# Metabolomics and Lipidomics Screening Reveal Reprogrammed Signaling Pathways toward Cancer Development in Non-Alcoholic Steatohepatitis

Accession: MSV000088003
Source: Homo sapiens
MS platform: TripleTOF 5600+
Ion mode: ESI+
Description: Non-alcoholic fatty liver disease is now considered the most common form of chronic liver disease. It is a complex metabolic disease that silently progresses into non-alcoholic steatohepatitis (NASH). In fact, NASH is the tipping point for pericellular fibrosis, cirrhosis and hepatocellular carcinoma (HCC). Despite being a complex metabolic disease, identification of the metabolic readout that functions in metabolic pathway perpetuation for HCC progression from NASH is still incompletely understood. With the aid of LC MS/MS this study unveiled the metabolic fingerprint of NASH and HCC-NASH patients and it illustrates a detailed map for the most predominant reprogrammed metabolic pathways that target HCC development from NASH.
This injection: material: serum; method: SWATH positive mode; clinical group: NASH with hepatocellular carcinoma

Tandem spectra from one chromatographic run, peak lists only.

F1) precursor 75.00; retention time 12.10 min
Major (>50%): 59.0484
Moderate (10-50%): 53.0018 58.8786 60.0478 61.0323 69.0440 70.0644
Minor (<10%): 53.0394 57.0349 58.0633 60.0789 65.0361 72.0793

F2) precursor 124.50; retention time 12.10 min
Major (>50%): 58.0635 118.0856
Moderate (10-50%): 59.0485 59.0702 65.0374 72.0798 77.0379 93.0536 119.0850 121.0269 121.0640
Minor (<10%): 55.0539 60.0438 61.0377 67.0527 69.0678 70.0647 73.0641 79.0513 80.0472 81.0693 84.9595 89.0602 91.0530 100.0726 103.0489 107.0523 107.0743 108.0799 109.0084 109.0766 111.0846 114.0683 114.0922 115.0531 122.0870

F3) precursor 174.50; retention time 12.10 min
Major (>50%): 84.9590 133.0636 135.0408 135.1048 149.0211 163.0359
Moderate (10-50%): 73.0630 89.0603 91.0543 100.0746 105.0690 107.0474 121.0344 121.0977 129.0692 130.0642 132.0823 134.0938 142.9924 143.0818 149.1155 150.0266 152.1393 155.1025 156.0807 157.0902 158.0930 158.1505 159.0718 161.0937 162.1118 163.1410 164.1153 167.1036 170.0945 171.1027

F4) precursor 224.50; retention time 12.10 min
Major (>50%): 180.1751 208.1699
Moderate (10-50%): 55.0531 81.0685 83.0842 95.0836 121.0999 149.0229 163.1472 173.1317 181.1598 198.1837 205.1589 209.1640
Minor (<10%): 57.0680 67.0528 69.0677 79.0520 93.0683 97.0613 97.0988 107.0833 124.1126 125.0944 129.0695 131.0852 138.1251 157.1019 159.0658 164.1516 165.0571 179.1353 185.1181 217.1042 219.1778 220.1804

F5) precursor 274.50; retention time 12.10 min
Major (>50%): 149.0244
Moderate (10-50%): 266.1760
Minor (<10%): 57.0703 112.8955 121.0282 133.0976 135.1188 150.0289 161.0989 165.0773 201.0492 205.0892 217.1162 221.1232 226.1806 229.2048 259.1336 261.0917 267.1801 270.2786

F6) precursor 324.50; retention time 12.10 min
Major (>50%): 255.1135 283.1109 314.2354 315.1369
Moderate (10-50%): 85.0286 212.0978 215.1176 227.1171 240.0911 241.0985 253.1072 255.1609 256.1168 269.1284 284.1119 297.1250 299.1367 302.2335 311.1310 315.2359 316.1401
Minor (<10%): 112.8936 183.0995 187.1261 198.0875 213.1034 233.1266 239.0763 242.1045 254.1071 275.2051 303.2325 305.1542 317.1429 321.1463 322.2057

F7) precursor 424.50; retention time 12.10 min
Major (>50%): 401.0796
Moderate (10-50%): 152.0687 336.1147 337.1175 400.0775 402.0762 414.2979 422.0547
Minor (<10%): 92.0488 122.0581 123.0628 138.0531 153.0724 168.0638 169.0656 170.0795 185.0505 186.0527 216.0314 217.0330 274.0741 275.0815 295.0996 303.0797 304.0844 305.0862 321.0915 322.0944 338.1202 339.2645 403.0753 404.0815 407.1780 415.3040 417.1894 419.2217

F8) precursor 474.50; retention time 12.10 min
Major (>50%): 226.1801 341.0162 429.0884 445.1156
Moderate (10-50%): 73.0460 133.0867 147.0644 207.0320 209.1194 221.0898 227.1798 244.1888 251.1261 281.0491 295.1020 342.0171 343.0157 369.1220 370.1190 371.1323 400.0656 414.3001 430.0832 431.0956 446.1235 447.1209 453.2159 454.2967 457.1809 458.1910 459.1788 459.2935 461.1761 463.1462 469.2525 470.2724

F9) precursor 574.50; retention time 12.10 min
Major (>50%): 355.2643 357.2823 551.2650
Moderate (10-50%): 133.0858 227.1300 275.2048 358.2920 367.3061 373.2770 374.2697 375.2904 385.3051 414.3104 468.2691 470.2652 533.3124 539.4654 553.2676 554.3008 557.2337 559.2064 559.2635 560.3847 561.2800 562.3254 563.2504 563.4319 564.3239 567.2501 567.3619 569.2259 569.2721 569.4166 571.2734

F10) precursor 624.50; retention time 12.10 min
Major (>50%): 355.0685 355.2616 414.2992 432.3091 450.3175 610.1777
Moderate (10-50%): 281.0519 339.2670 356.2690 357.0717 369.1409 373.2723 374.2886 385.1202 385.3136 415.3025 416.3049 431.2823 433.3136 447.2524 451.3288 531.2974 590.3312 591.3434 602.3541 605.2899 607.2979 608.3382 609.3022 611.1830 612.1800 613.2048 614.1859 614.3440 615.3983 616.3705

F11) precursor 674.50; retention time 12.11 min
Major (>50%): 664.3064 665.3105
Moderate (10-50%): 266.1735 422.0561 438.0316 488.2730 650.3234 651.3310 653.3216 661.2339 666.3052 667.3406
Minor (<10%): 282.1481 315.1252 333.1061 429.0886 439.0381 440.0316 489.3021 511.2111 529.2142 629.2287 652.3350 654.3326 655.3214 657.2302 657.3521 660.4103 662.1574 663.2805 663.4047 667.2717 668.2581 668.3361 669.3187 672.3961

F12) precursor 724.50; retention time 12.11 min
Major (>50%): 515.1066 702.2625 703.1973 704.2028 705.2114 710.1643 721.2164 722.3895
Moderate (10-50%): 363.0568 385.1171 499.1180 574.1233 592.1448 693.1456 694.1613 703.3635 704.4351 706.3380 707.3281 711.1764 711.3179 712.1611 712.2756 713.3096 713.3708 714.3389 715.2975 715.3602 717.2327 718.2208 720.3125 720.4355 722.2162

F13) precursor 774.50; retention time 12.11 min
Major (>50%): 385.1171 731.6979
Moderate (10-50%): 221.0885 337.1208 369.1493 386.1170 422.0602 423.0648 438.0364 493.3888 495.4137 633.7722 751.2120 751.4135 751.5228 752.4418 753.2968 754.6896 755.3895 756.3626 757.3518 758.2061 759.2200 759.4379 760.2130 761.1763 761.3956 762.2617 762.3752 763.3970 763.8966 764.4600 765.3602 768.4457 769.3227 772.4320

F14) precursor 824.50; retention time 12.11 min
Major (>50%): 438.0363
Moderate (10-50%): 422.0591 439.0356 440.0313 731.6820 777.6954
Minor (<10%): 537.4642 757.3805 801.1802 806.4351 809.3805 810.1901 810.3906 811.3989 812.3541 813.3849 815.3288 815.4909 818.1484 819.2232 821.3328 822.4859 822.5834

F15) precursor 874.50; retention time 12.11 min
Major (>50%): 470.5670 830.0226 840.0997 846.4919 851.4146 851.9178 852.9220 853.0623 853.5738 854.2872 854.3826 855.0985 856.5553 857.4565 858.5280 859.3267 860.2626 860.5194 861.4725 862.3629 863.7537 866.5162 868.1770 869.4623 869.9633 870.4573 871.5159
Moderate (10-50%): 274.0866 868.4315

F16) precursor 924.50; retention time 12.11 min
Major (>50%): 900.5458 901.4439 902.4749 902.7414 903.5000 907.4084 908.9825 910.5548 911.3525 911.5640 912.5798 914.2354 918.3822 920.3738
Moderate (10-50%): 882.2549 900.8674 902.3029 904.7666 905.8225 908.2253 911.8291 916.3635 917.3544 918.2256 919.9606 922.9893

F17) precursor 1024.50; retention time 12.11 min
Major (>50%): 1003.4574 1006.1331 1008.4127 1010.4593 1011.9432 1013.4636 1014.4499 1015.6016 1021.0057 1021.4329 1022.5663
Moderate (10-50%): 930.2225 971.9695 979.3051 1002.7426 1005.5183 1007.5378 1007.6851 1007.9438 1008.5422 1009.0367 1013.2568 1013.7333 1015.2587 1016.4510 1016.5725 1016.6310 1017.4553 1019.1249 1019.4156 1019.5149 1019.8513 1022.4247

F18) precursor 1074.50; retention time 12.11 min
Major (>50%): 204.0865 274.0912 366.1381 1050.7787 1051.5657 1052.0446 1055.4717 1056.9816 1057.1771 1057.4163 1059.3019 1059.4901 1059.6324 1061.5677 1063.5695 1063.9489 1064.5155 1064.9369 1066.4062 1068.4663 1069.9670 1070.3198
Moderate (10-50%): 292.1066

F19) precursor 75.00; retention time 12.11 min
Major (>50%): 59.0493
Moderate (10-50%): 53.0033 60.0513 61.0392 69.0447 70.0621
Minor (<10%): 56.0515 58.0289 60.0821 72.0496 73.0654

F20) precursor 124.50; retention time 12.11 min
Major (>50%): 58.0647 118.0838
Moderate (10-50%): 55.0541 59.0489 59.0713 65.0365 72.0783 73.0635 77.0374 93.0556 106.0646 108.0782 114.0916 121.0264 122.0951
Minor (<10%): 56.0534 61.0259 67.0532 70.0653 71.0489 72.9368 74.0573 79.0520 81.0686 84.9580 91.0517 92.0489 93.0300 97.0691 105.0698 113.0735 115.0530 116.0701 119.0841 120.0831 122.0682

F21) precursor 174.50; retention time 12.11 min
Major (>50%): 135.0448 149.0219
Moderate (10-50%): 55.0530 58.0647 59.0474 67.0525 73.0663 79.0533 81.0690 84.9580 91.0523 93.0678 103.0336 105.0677 107.0850 109.1004 112.8960 114.9613 115.0546 120.0769 121.0241 123.1204 125.0943 133.0631 135.0997 141.9510 142.9924 143.0875 150.0242 151.1102 157.0738 159.0837 163.0367 169.0947 170.0980 171.1526

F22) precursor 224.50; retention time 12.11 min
Major (>50%): 180.1751 208.1696
Moderate (10-50%): 55.0529 57.0693 69.0688 81.0698 83.0842 93.0679 95.0835 107.0822 121.0999 131.0854 149.0206 163.1484 173.1316 181.1583 198.1847 205.1574 209.1640 211.1379
Minor (<10%): 67.0530 77.0358 79.0524 91.0529 97.0984 109.0984 125.0969 135.1177 138.1264 149.1286 155.0775 164.1529 185.1146 207.1641 219.1767 220.1847

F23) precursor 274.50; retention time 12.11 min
Major (>50%): 149.0245
Moderate (10-50%): 150.0271 266.1724
Minor (<10%): 57.0699 105.0683 107.0880 112.8945 117.0727 121.0293 145.0673 161.1022 197.1153 201.0459 205.0891 209.1122 215.1165 221.1190 226.1812 233.1839 239.1301 251.1989 253.2249 255.1680 257.2272 261.0924 265.1753 267.1775 270.2833

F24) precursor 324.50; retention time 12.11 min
Major (>50%): 255.1116 283.1064 314.2323 315.1319
Moderate (10-50%): 85.0271 212.0971 213.1032 227.1149 240.0878 241.0959 255.1601 256.1178 269.1295 284.1062 297.1225 299.1386 302.2281 316.1391
Minor (<10%): 112.8923 170.0883 183.0962 198.0805 210.0924 211.0866 215.1192 226.0683 238.0856 242.1045 252.0884 285.1693 287.1427 301.1368 305.1581 311.1228 315.2296 317.1293

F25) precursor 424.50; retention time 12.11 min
Major (>50%): 400.0768 401.0807
Moderate (10-50%): 92.0508 138.0544 152.0696 153.0723 168.0647 185.0514 336.1162 337.1162 402.0760 414.3007 422.0583
Minor (<10%): 93.0553 122.0594 123.0643 137.0451 139.0567 154.0764 169.0665 170.0797 171.0836 186.0532 216.0340 274.0782 275.0826 303.0823 304.0883 305.0927 321.0907 322.0948 339.2697 400.1592 403.0747 412.2733 415.3033

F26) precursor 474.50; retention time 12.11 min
Major (>50%): 341.0188 429.0882 445.1183 457.1795
Moderate (10-50%): 73.0466 112.8964 147.0647 207.0341 209.1182 221.0839 226.1805 244.1920 251.1264 269.1394 324.9806 342.0178 343.0165 400.0867 430.0879 446.1254 447.1185 448.1168 453.1964 454.2901 456.2084 458.1916 459.1855 461.1859 462.1588 465.3266 467.1800 467.3224 469.2183 470.2600 470.2970 471.2717

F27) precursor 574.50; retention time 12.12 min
Major (>50%): 355.2660 357.2803 551.2564
Moderate (10-50%): 177.1086 239.1479 255.2072 284.1834 299.1425 356.2638 358.2776 373.2724 374.2751 414.3044 470.2544 478.0151 545.3538 552.2579 552.3047 553.2458 553.2838 554.2039 555.2369 556.3095 557.2318 560.3782 561.1481 562.3230 563.2979 567.1945 567.2487 569.2927 572.2792

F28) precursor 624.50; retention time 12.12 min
Major (>50%): 414.3001 432.3108
Moderate (10-50%): 339.2697 355.0735 355.2633 356.2663 373.2751 415.3028 433.3141 447.2440 450.3199 451.3309 472.3053 549.3021 585.3268 590.3296 602.3541 605.2829 607.2971 608.3244 609.3009 610.1837 611.1838 612.1883 616.3802 617.4483
Minor (<10%): 356.0769 385.1197 391.2858 431.2758 603.3588 610.3417 613.1709 613.4106 614.3134 615.3913

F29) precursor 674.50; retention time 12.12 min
Major (>50%): 664.3115 665.3132
Moderate (10-50%): 422.0583 438.0344 488.2784 651.3370 653.3328 666.3173 667.3253
Minor (<10%): 266.1714 282.1451 315.1304 333.1158 429.0950 439.0398 440.0306 489.2871 529.2134 629.2230 650.3238 652.3306 652.4245 654.3600 655.3356 656.3496 657.2169 660.4118 661.2363 663.2548 666.2562 668.3359 669.2130 669.3471 670.3182 671.3260 672.3099

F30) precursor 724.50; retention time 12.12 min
Major (>50%): 438.0394 702.2761 703.2019 710.1716 721.2141
Moderate (10-50%): 299.1410 385.1158 400.0780 401.0869 499.1083 515.0986 591.1384 683.2308 699.1859 701.3027 703.2748 704.2105 704.2768 705.2238 705.3506 708.2544 708.4383 709.2892 711.1712 712.1685 712.2631 713.1900 713.3396 715.3696 716.3524 717.2295 717.4239 718.4134 720.2816 721.3438 722.4252

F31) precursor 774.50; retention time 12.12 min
Major (>50%): 731.6871
Moderate (10-50%): 369.1431 385.1176 422.0571 438.0325 439.0399 732.6871 751.2991 751.4225 755.3726 758.2436 759.2380 760.2059 761.3914 765.3707 766.3890 767.1613
Minor (<10%): 440.0321 752.4750 755.2360 755.6416 758.1891 759.3651 760.5332 762.4474 763.2205 764.3539 765.2154 766.3224 766.8695 767.3848 767.4267 772.4120

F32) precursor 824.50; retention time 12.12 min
Major (>50%): 438.0331
Moderate (10-50%): 422.0579 439.0327 440.0323 731.6891 777.6960 809.3873 810.3745 813.3187 815.0604 815.3198 816.3484 818.4582 819.4071
Minor (<10%): 423.0558 802.4379 803.3936 804.2758 805.3255 805.4793 806.4756 808.3453 809.5558 811.3989 813.3887 820.4490 821.1417

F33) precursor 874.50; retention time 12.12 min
Major (>50%): 853.4448 854.4328 854.5010 855.1780 855.4221 856.4875 857.3491 860.4476 861.2487 868.8323
Moderate (10-50%): 542.5135 724.2661 776.4733 815.0934 815.1822 817.1026 833.0769 851.3472 851.7408 851.8948 852.5401 856.2660 857.4449 858.5362 858.7804 861.0332 861.4352 861.9575 863.3645 865.4147 866.0048 866.2739 867.5651 868.4221 869.3546 870.4760

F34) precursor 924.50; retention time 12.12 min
Major (>50%): 897.8276 901.4970 903.3784 904.8837 906.2617 909.4026 909.5282 910.0675 910.4586 910.5309 911.5379 912.4938 915.3766 918.8229 919.4744 920.2090 921.4467 921.5240 922.0172
Moderate (10-50%): 855.8693 902.0307 905.4291 912.8744

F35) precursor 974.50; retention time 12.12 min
Major (>50%): 953.8111 953.9545 954.0859 954.2348 957.5270 958.3893 959.8058 959.9562 960.2440 960.3851 965.5381 965.6802 965.8165 971.8145
Moderate (10-50%): 951.8047 952.4258 953.6738 954.3745 954.5393 957.3833 957.9873 958.1657 959.6812 960.0842 962.6150 963.0008 963.2228 963.8698 964.2303 965.3989 965.9526 966.1098 966.3777 969.0606 971.3972 974.5048

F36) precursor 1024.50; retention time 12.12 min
Major (>50%): 702.2892 974.0898 994.9008 1002.4698 1002.6487 1003.2302 1004.0056 1004.2324 1004.7784 1005.4142 1005.7903 1006.0028 1006.9299 1007.4353 1008.3856 1008.5272 1009.4055 1010.2977 1010.5295 1011.0073 1011.4616 1011.5975 1012.5125 1013.3607 1015.0541 1015.3661 1015.9673 1016.2549 1016.8652 1017.5264 1017.6284 1019.5336 1020.1122 1020.5452 1021.5751 1022.0778

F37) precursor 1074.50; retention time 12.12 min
Major (>50%): 274.0907 1045.6074 1050.8291 1051.4080 1052.4015 1052.5092 1054.3866 1055.3752 1055.5782 1056.4720 1056.5986 1057.3168 1058.3602 1059.2426 1059.5056 1060.5214 1062.1552 1063.3556 1063.6323 1065.6200 1066.5739 1067.0972 1068.1202 1068.4036 1069.3400 1069.5138 1071.7618 1072.2473 1072.4886

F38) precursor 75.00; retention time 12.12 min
Major (>50%): 59.0486
Moderate (10-50%): 53.0013 61.0293
Minor (<10%): 50.0139 51.0227 53.0360 55.0524 56.0461 57.0326 58.0600 58.9999 60.0506 60.0798 61.0397 65.0382 68.0471 69.0415 70.0608 72.0759 72.9366

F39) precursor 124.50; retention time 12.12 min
Major (>50%): 58.0648 118.0856
Moderate (10-50%): 55.0535 59.0481 59.0730 65.0376 72.0775 77.0368 103.0541 109.0111 114.0907 120.0778 121.0728
Minor (<10%): 56.0514 58.0302 60.0459 61.0279 64.9255 67.0530 69.0706 71.9542 73.0640 79.0515 82.0701 85.0273 86.0931 91.0528 92.0445 93.0568 100.0753 105.0719 106.0637 114.8901 119.0905 121.0283 122.0953

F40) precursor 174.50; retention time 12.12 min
Major (>50%): 77.0389 79.0550 84.9591 105.0699 107.0497 114.9593 133.0640 135.0455 149.0254 157.0873 162.1164 167.0765
Moderate (10-50%): 55.0543 65.0383 69.0693 73.0650 81.0710 82.0662 89.0595 91.0556 92.0453 93.0686 111.1126 115.0568 121.0302 125.0898 128.0602 130.0666 142.9935 151.1192 156.0843 158.0913 159.0826 163.0387 163.0750 171.1536
